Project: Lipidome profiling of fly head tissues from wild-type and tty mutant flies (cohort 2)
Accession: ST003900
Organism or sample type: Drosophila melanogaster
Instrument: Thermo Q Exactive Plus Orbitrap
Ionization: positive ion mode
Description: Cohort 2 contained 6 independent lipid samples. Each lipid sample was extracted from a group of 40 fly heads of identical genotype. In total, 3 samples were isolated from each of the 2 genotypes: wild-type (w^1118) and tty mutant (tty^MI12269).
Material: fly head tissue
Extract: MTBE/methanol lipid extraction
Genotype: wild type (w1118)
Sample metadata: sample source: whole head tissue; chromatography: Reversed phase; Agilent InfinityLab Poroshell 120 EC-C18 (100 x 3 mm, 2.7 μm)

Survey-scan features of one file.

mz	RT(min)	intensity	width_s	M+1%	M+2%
611.183	13.71	9.6e5	11	-	-
520.508	13.71	9.4e5	12	36	-
1047.876	13.71	5.3e5	7	-	-
752.519	13.71	5.0e5	15	-	-
764.596	13.71	3.9e5	11	-	-
540.525	13.71	3.7e5	9	-	-
601.559	13.71	2.6e5	6	-	-
547.433	13.71	2.4e5	19	-	-
586.451	13.71	2.3e5	11	-	-
549.543	13.71	2.0e5	12	-	-
548.436	13.71	1.4e5	3	-	-
744.589	13.72	9.1e5	6	-	-
551.407	13.72	7.3e5	8	33	-
630.508	13.72	5.0e5	11	-	-
549.412	13.72	2.7e5	5	32	-
550.217	13.72	2.5e5	5	-	-
889.708	13.72	2.3e5	6	-	-
393.297	13.72	1.8e5	5	-	-
1049.883	13.72	1.6e5	7	-	-
577.504	13.73	4.1e5	7	-	-
548.525	13.73	2.1e5	15	-	-
799.543	13.73	1.9e5	12	-	-
568.493	13.74	1.0e6	12	-	-
812.271	13.74	8.8e5	9	37	-
585.448	13.74	6.5e5	10	-	-
497.447	13.74	6.4e5	10	-	-
819.374	13.74	6.3e5	11	-	-
693.525	13.74	5.5e5	10	-	-
777.326	13.74	5.4e5	9	-	-
1074.895	13.74	4.6e5	8	-	-
756.493	13.74	3.1e5	9	-	-
714.560	13.74	2.2e5	4	-	-
671.547	13.74	1.9e5	10	-	-
884.753	13.74	1.6e5	9	-	-
441.297	13.74	1.5e5	8	-	-
468.389	13.74	1.3e5	4	-	-
562.508	13.74	1.3e5	5	-	-
834.373	13.75	9.3e5	10	39	-
612.180	13.75	7.0e5	10	38	-
805.642	13.75	6.2e5	9	49	-
819.657	13.75	5.6e5	10	-	-
714.542	13.75	4.6e5	11	47	-
724.524	13.75	4.3e5	8	-	-
573.448	13.75	3.6e5	10	-	-
725.527	13.75	3.2e5	5	-	-
563.522	13.75	2.0e5	5	-	-
847.688	13.75	2.0e5	7	-	-
861.703	13.75	1.7e5	12	-	-
577.518	13.75	6.3e5	9	54	-
459.423	13.75	3.4e5	11	-	-
700.571	13.75	1.9e5	10	-	-
540.470	13.76	6.4e5	11	-	-
713.558	13.76	4.5e5	4	-	-
722.549	13.76	3.6e5	10	-	-
820.377	13.76	2.5e5	9	-	-
601.493	13.76	2.4e5	5	-	-
785.084	13.76	2.0e5	6	-	-
1073.891	13.77	7.1e5	6	-	-
671.327	13.77	6.6e5	9	-	-
561.504	13.77	6.0e5	8	-	-
578.425	13.77	4.9e5	8	-	-
706.538	13.77	4.8e5	10	48	-
569.496	13.77	4.3e5	11	-	-
562.518	13.77	4.0e5	9	-	-
690.262	13.77	3.3e5	9	-	-
796.581	13.77	2.7e5	15	-	-
515.457	13.77	1.5e5	11	-	-
574.452	13.77	1.4e5	8	-	-
626.571	13.78	5.5e5	11	-	-
693.581	13.78	5.3e5	10	28	-
1099.962	13.78	1.4e5	7	-	-
577.422	13.80	1.1e6	10	-	-
798.304	13.80	8.5e5	9	-	-
584.524	13.80	7.7e5	7	42	-
607.512	13.80	7.4e5	10	27	-
672.332	13.80	2.4e5	3	-	-
611.464	13.81	6.5e5	7	46	-
570.472	13.81	4.3e5	13	36	-
705.580	13.81	3.0e5	8	-	-
603.520	13.81	2.9e5	5	-	-
820.660	13.81	2.8e5	11	40	-
1101.914	13.81	2.4e5	6	-	-
550.452	13.81	2.1e5	6	-	-
533.456	13.81	2.1e5	9	-	-
510.459	13.81	1.9e5	14	-	-
1075.898	13.81	1.8e5	7	-	-
540.534	13.81	3.9e5	9	-	-
577.492	13.81	2.9e5	6	-	-
774.552	13.81	1.8e5	6	-	-
643.451	13.82	1.5e5	7	-	-
704.577	13.83	8.6e5	11	-	-
549.449	13.83	4.2e5	8	-	-
776.606	13.83	3.9e5	11	-	-
697.365	13.83	3.0e5	9	-	-
578.507	13.83	2.4e5	12	-	-
811.590	13.83	2.0e5	10	-	-
831.657	13.84	7.6e5	12	-	-
1099.907	13.84	7.4e5	8	70	-
638.483	13.84	6.6e5	12	-	-
603.534	13.84	5.6e5	12	-	-
748.565	13.84	4.7e5	13	20	-
1125.923	13.84	4.7e5	9	-	-
640.587	13.84	2.9e5	5	-	-
569.381	13.84	2.2e5	6	-	-
580.566	13.84	1.9e5	8	-	-
784.512	13.84	1.9e5	7	-	-
372.318	13.84	1.9e5	22	-	-
797.586	13.84	1.6e5	19	-	-
737.556	13.84	1.5e5	4	-	-
314.276	13.84	1.5e5	10	-	-
769.543	13.85	2.7e5	13	-	-
627.575	13.85	2.4e5	12	-	-
397.382	13.85	1.7e5	7	-	-
733.584	13.85	1.4e5	9	-	-
584.561	13.85	1.3e5	16	-	-
832.661	13.87	5.1e5	12	-	-
824.555	13.87	3.4e5	10	-	-
717.580	13.87	2.9e5	5	-	-
725.556	13.87	1.4e5	15	-	-
548.402	13.88	6.0e5	10	-	-
603.510	13.88	4.1e5	4	-	-
720.588	13.88	1.3e5	6	-	-
783.512	13.88	2.0e5	12	-	-
588.518	13.88	1.4e5	13	-	-
770.604	13.89	6.2e5	14	-	-
634.530	13.89	5.4e5	11	-	-
634.503	13.89	1.6e5	10	-	-
772.611	13.89	1.3e5	7	-	-
603.438	13.90	8.9e5	11	-	-
610.540	13.90	7.2e5	10	-	-
652.586	13.90	5.1e5	12	56	-
509.456	13.90	5.0e5	11	-	-
846.676	13.90	4.2e5	12	-	-
1126.927	13.90	4.2e5	9	51	-
594.508	13.90	3.4e5	15	54	-
773.525	13.90	2.2e5	12	-	-
603.501	13.90	1.9e5	3	-	-
604.509	13.90	1.5e5	7	-	-
533.456	13.90	1.3e5	7	-	-
615.497	13.91	2.3e5	7	-	-
596.488	13.91	2.2e5	7	-	-
816.666	13.92	4.4e5	12	-	-
564.534	13.92	3.0e5	10	-	-
801.618	13.92	2.7e5	18	-	-
789.519	13.92	1.9e5	14	-	-
604.523	13.92	1.9e5	15	-	-
691.561	13.92	1.8e5	3	-	-
598.452	13.92	1.5e5	9	-	-
599.464	13.92	1.3e5	4	-	-
565.482	13.93	9.5e5	11	42	-
716.578	13.93	9.1e5	16	-	-
845.673	13.93	6.8e5	15	-	-
892.340	13.93	4.7e5	11	-	-
552.535	13.93	4.3e5	10	43	-
1151.938	13.93	4.1e5	9	-	-
732.569	13.93	4.0e5	10	-	-
812.615	13.93	4.0e5	10	61	-
771.608	13.93	3.2e5	13	-	-
611.544	13.93	3.0e5	10	37	-
678.543	13.93	2.9e5	8	-	-
1153.945	13.93	2.4e5	5	-	-
588.542	13.93	2.3e5	5	-	-
537.535	13.93	1.6e5	7	-	-
737.556	13.93	1.5e5	6	-	-
541.538	13.93	1.4e5	12	-	-
510.400	13.93	1.3e5	12	-	-
717.562	13.94	3.3e5	6	-	-
802.597	13.94	2.4e5	9	-	-
608.560	13.94	2.1e5	4	-	-
1151.993	13.94	1.5e5	4	-	-
553.482	13.94	1.3e5	13	-	-
588.526	13.94	1.4e5	7	-	-
829.678	13.95	8.5e5	11	-	-
585.518	13.96	4.2e5	11	-	-
576.468	13.96	3.5e5	9	-	-
572.515	13.96	3.4e5	5	-	-
536.475	13.96	2.8e5	8	-	-
603.520	13.96	2.4e5	9	-	-
666.602	13.96	2.4e5	9	-	-
934.367	13.96	1.9e5	10	-	-
807.552	13.96	1.6e5	11	-	-
620.524	13.96	1.4e5	7	-	-
1139.938	13.96	1.4e5	9	-	-
578.550	13.97	2.7e5	10	-	-
639.486	13.97	1.8e5	7	-	-
604.441	13.98	4.1e5	11	-	-
549.478	13.98	2.2e5	13	-	-
653.453	13.98	2.0e5	11	-	-
896.292	13.99	1.2e6	10	-	-
575.464	13.99	1.1e6	10	-	-
815.662	13.99	8.7e5	12	-	-
629.453	13.99	8.4e5	9	-	-
746.603	13.99	7.0e5	10	-	-
716.558	13.99	7.0e5	11	-	-
535.472	13.99	5.5e5	10	-	-
830.682	13.99	4.2e5	10	-	-
876.316	13.99	4.2e5	11	-	-
788.516	13.99	3.8e5	16	-	-
1152.942	13.99	3.5e5	9	-	-
782.508	13.99	3.2e5	17	-	-
